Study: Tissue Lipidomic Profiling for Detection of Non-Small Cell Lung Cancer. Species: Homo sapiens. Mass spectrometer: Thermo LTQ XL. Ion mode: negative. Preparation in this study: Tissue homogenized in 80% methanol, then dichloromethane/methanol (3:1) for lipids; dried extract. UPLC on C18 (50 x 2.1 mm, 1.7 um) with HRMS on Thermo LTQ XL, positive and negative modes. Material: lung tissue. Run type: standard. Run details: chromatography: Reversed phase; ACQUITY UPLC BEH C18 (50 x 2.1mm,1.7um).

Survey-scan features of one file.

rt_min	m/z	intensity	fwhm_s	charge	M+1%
14.74	146.8975	3.9e4	8	-	-
14.74	171.0303	3.6e4	8	-	-
14.74	160.0144	2.0e4	7	-	-
14.76	820.6653	5.1e4	9	-	-
14.76	307.0675	4.7e4	12	-	-
14.76	809.6691	4.5e4	14	-	-
14.76	757.6708	3.9e4	7	-	-
14.76	220.8772	3.6e4	14	-	-
14.76	163.8868	3.1e4	9	-	-
14.76	199.0616	3.1e4	15	-	-
14.76	110.0236	2.9e4	19	-	-
14.78	741.1851	4.8e4	18	-	-
14.78	493.0568	4.0e4	12	-	-
14.78	184.0511	3.7e4	12	-	-
14.78	186.1130	3.3e4	7	-	-
14.78	743.6541	2.8e4	7	-	-
14.80	126.0185	5.8e4	36	-	-
14.80	425.0718	4.9e4	14	-	-
14.80	111.0188	4.3e4	18	-	-
14.80	221.1543	3.6e4	12	-	-
14.80	327.0714	3.3e4	9	-	-
14.82	217.0144	5.6e4	19	-	-
14.82	455.0611	4.9e4	32	-	-
14.82	104.9526	4.7e4	45	-	-
14.82	341.0820	3.8e4	11	-	-
14.82	215.8373	3.5e4	12	-	-
14.82	101.9795	3.4e4	23	-	-
14.82	160.8413	3.0e4	7	-	-
14.84	325.0780	5.4e4	21	-	-
14.84	720.2074	4.9e4	19	-	-
14.84	462.0640	3.2e4	9	-	-
14.86	483.0975	5.8e4	98	-	-
14.86	340.1301	4.4e4	23	-	-
14.86	924.9802	4.2e4	18	-	-
14.86	429.9978	4.0e4	10	-	-
14.86	182.9880	3.8e4	16	-	-
14.86	738.6629	3.7e4	7	-	-
14.86	152.0635	3.6e4	9	-	-
14.86	472.1320	3.3e4	5	-	-
14.86	120.0191	3.2e4	14	-	-
14.88	390.8707	4.6e4	7	-	-
14.88	224.9990	4.3e4	26	-	-
14.88	436.0323	4.2e4	14	-	-
14.88	193.0293	4.2e4	20	-	-
14.88	189.0300	4.1e4	22	-	-
14.88	212.9105	4.1e4	12	-	-
14.88	605.1045	3.9e4	25	-	-
14.88	187.0616	3.7e4	26	-	-
14.88	188.0459	3.6e4	15	-	-
14.88	341.2813	3.3e4	10	-	-
14.88	201.1127	2.7e4	15	-	-
14.89	249.0468	5.4e4	5	-	-
14.89	111.0075	4.4e4	37	-	-
14.89	777.1631	4.2e4	10	-	-
14.89	163.0506	4.2e4	14	-	-
14.89	539.1389	3.5e4	11	-	-
14.91	115.0388	5.0e4	19	-	-
14.91	861.6958	4.5e4	5	-	-
14.91	139.0138	4.3e4	15	-	-
14.91	203.0599	4.1e4	25	-	-
14.91	766.6947	4.1e4	9	-	-
14.91	419.0395	4.0e4	25	-	-
14.91	216.0070	4.0e4	5	-	-
14.91	162.0301	3.4e4	23	-	-
14.91	130.0498	3.3e4	11	-	-
14.91	340.9346	3.1e4	12	-	-
14.93	183.0041	4.2e4	7	-	-
14.93	143.0240	4.2e4	15	-	-
14.93	281.9913	4.1e4	50	-	-
14.93	127.0025	2.8e4	8	-	-
14.95	499.1289	5.3e4	32	-	-
14.95	129.0124	5.2e4	79	-	-
14.95	232.9308	3.9e4	39	-	-
14.95	181.0436	3.8e4	14	-	-
14.95	121.9429	3.7e4	9	-	-
14.95	112.0028	3.7e4	27	-	-
14.95	756.6656	3.5e4	12	-	-
14.97	191.9457	5.4e4	30	-	-
14.97	333.9386	4.7e4	22	-	-
14.97	149.0234	4.1e4	25	-	-
14.99	193.0348	5.7e4	39	-	-
14.99	146.8976	4.6e4	15	-	-
14.99	659.0652	4.1e4	13	-	-
14.99	229.0816	3.2e4	7	-	-
14.99	436.0481	3.1e4	11	-	-
14.99	306.9509	3.1e4	9	-	-
15.01	131.0703	5.1e4	7	-	-
15.01	280.9973	5.1e4	37	-	-
15.01	340.2037	4.1e4	12	-	-
15.01	507.1120	4.1e4	39	-	-
15.01	530.1782	4.0e4	15	-	-
15.01	332.9228	3.1e4	12	-	-
15.03	134.8936	5.1e4	18	-	-
15.03	331.9729	4.6e4	46	-	-
15.03	149.0347	3.3e4	23	-	-
15.05	345.0620	5.7e4	46	-	-
15.05	446.9070	4.5e4	16	-	-
15.05	136.8621	4.2e4	8	-	-
15.05	768.7093	4.2e4	8	-	-
15.05	155.8861	4.2e4	23	-	-
15.05	152.0636	4.0e4	11	-	-
15.05	505.0985	4.0e4	16	-	-
15.05	124.9981	3.0e4	14	-	-
15.05	147.0555	2.9e4	9	-	-
15.07	806.6861	5.8e4	7	-	-
15.07	736.1376	5.7e4	59	-	-
15.07	529.0348	5.6e4	15	-	-
15.07	229.0253	5.5e4	26	-	-
15.07	508.0142	5.0e4	11	-	-
15.07	164.0346	4.2e4	59	-	-
15.07	787.1903	4.1e4	12	-	-
15.07	178.8878	3.7e4	9	-	-
15.07	532.1781	3.7e4	11	-	-
15.07	478.0881	3.3e4	13	-	-
15.07	232.9146	3.0e4	14	-	-
15.09	462.0644	4.9e4	14	-	-
15.09	808.9926	4.9e4	50	-	-
15.09	146.9602	3.8e4	7	-	-
15.09	153.0296	3.7e4	21	-	-
15.09	159.0661	3.4e4	8	-	-
15.11	150.0187	4.9e4	49	-	-
15.11	118.0399	4.4e4	58	-	-
15.11	220.8773	4.3e4	9	-	-
15.11	101.9796	4.1e4	22	-	-
15.11	321.2109	3.7e4	16	-	-
15.11	699.9161	3.3e4	7	-	-
15.11	300.9027	3.0e4	12	-	-
15.11	194.0462	2.7e4	16	-	-
15.11	278.0932	2.3e4	8	-	-
15.13	337.2060	4.8e4	23	-	-
15.13	209.0464	4.4e4	35	-	-
15.13	221.1544	3.8e4	41	-	-
15.13	148.0605	3.1e4	8	-	-
15.13	225.0614	2.5e4	12	-	-
15.15	683.1218	5.7e4	40	-	-
15.15	880.7226	5.3e4	9	-	-
15.15	429.9978	4.9e4	9	-	-
15.15	159.8840	4.3e4	21	-	-
15.15	166.0138	4.1e4	29	-	-
15.15	155.0353	3.9e4	18	-	-
15.15	294.9526	3.7e4	21	-	-
15.15	121.9428	3.6e4	12	-	-
15.17	252.0388	5.6e4	37	-	-
15.17	123.0188	4.4e4	28	-	-
15.17	308.9517	4.3e4	18	-	-
15.17	159.0297	4.1e4	39	-	-
15.17	305.9521	3.9e4	7	-	-
15.17	182.0353	3.0e4	8	-	-
15.17	368.8896	2.8e4	11	-	-
15.19	126.9064	4.4e4	8	-	-
15.19	425.1428	4.0e4	9	-	-
15.19	180.0300	3.4e4	15	-	-
15.21	154.0137	5.6e4	29	-	-
15.21	230.9316	4.3e4	16	-	-
15.21	472.1321	4.0e4	15	-	-
15.21	819.2014	3.4e4	18	-	-
15.23	606.1023	5.7e4	20	-	-
15.23	493.0577	4.3e4	12	-	-
15.23	520.9916	4.3e4	13	-	-
15.23	143.0240	3.7e4	7	-	-
15.23	493.0034	3.2e4	9	-	-
15.25	156.0558	4.9e4	52	-	-
15.25	106.0398	4.9e4	41	-	-
15.25	325.0780	4.7e4	18	-	-
15.25	453.0874	4.3e4	7	-	-
15.25	161.0348	4.2e4	29	-	-
15.25	197.0459	3.9e4	7	-	-
15.25	596.0730	3.9e4	15	-	-
15.25	277.0697	3.8e4	12	-	-
15.25	217.0143	3.4e4	11	-	-
15.25	341.2799	3.0e4	12	-	-
15.25	161.0096	2.6e4	8	-	-
15.27	210.9493	5.7e4	41	-	-
15.27	421.0158	4.9e4	14	-	-
15.27	191.9456	4.9e4	26	-	-
15.27	126.0185	3.9e4	13	-	-
15.27	304.9687	3.1e4	7	-	-
15.29	183.0666	4.2e4	25	-	-
15.29	463.0453	3.9e4	12	-	-
15.29	187.0612	3.7e4	7	-	-
15.29	111.0187	3.1e4	21	-	-
15.30	607.0457	5.5e4	26	-	-
15.30	116.9196	4.6e4	22	-	-
15.30	448.0739	4.4e4	16	-	-
15.30	425.0717	4.3e4	19	-	-
15.30	145.0397	4.2e4	7	-	-
15.30	530.1780	4.2e4	11	-	-
15.30	163.0507	4.0e4	8	-	-
15.30	216.0073	3.6e4	19	-	-
15.30	229.0254	3.6e4	7	-	-
15.30	262.7689	3.5e4	15	-	-
15.30	162.0301	3.2e4	7	-	-
15.32	147.0190	5.4e4	69	-	-
15.32	235.0627	5.3e4	66	-	-
15.32	184.0787	4.8e4	34	-	-
15.32	172.8890	2.6e4	14	-	-
15.34	379.1028	5.2e4	13	-	-
15.34	204.9566	4.7e4	11	-	-
15.34	421.0358	3.5e4	9	-	-
15.34	245.0710	3.4e4	9	-	-
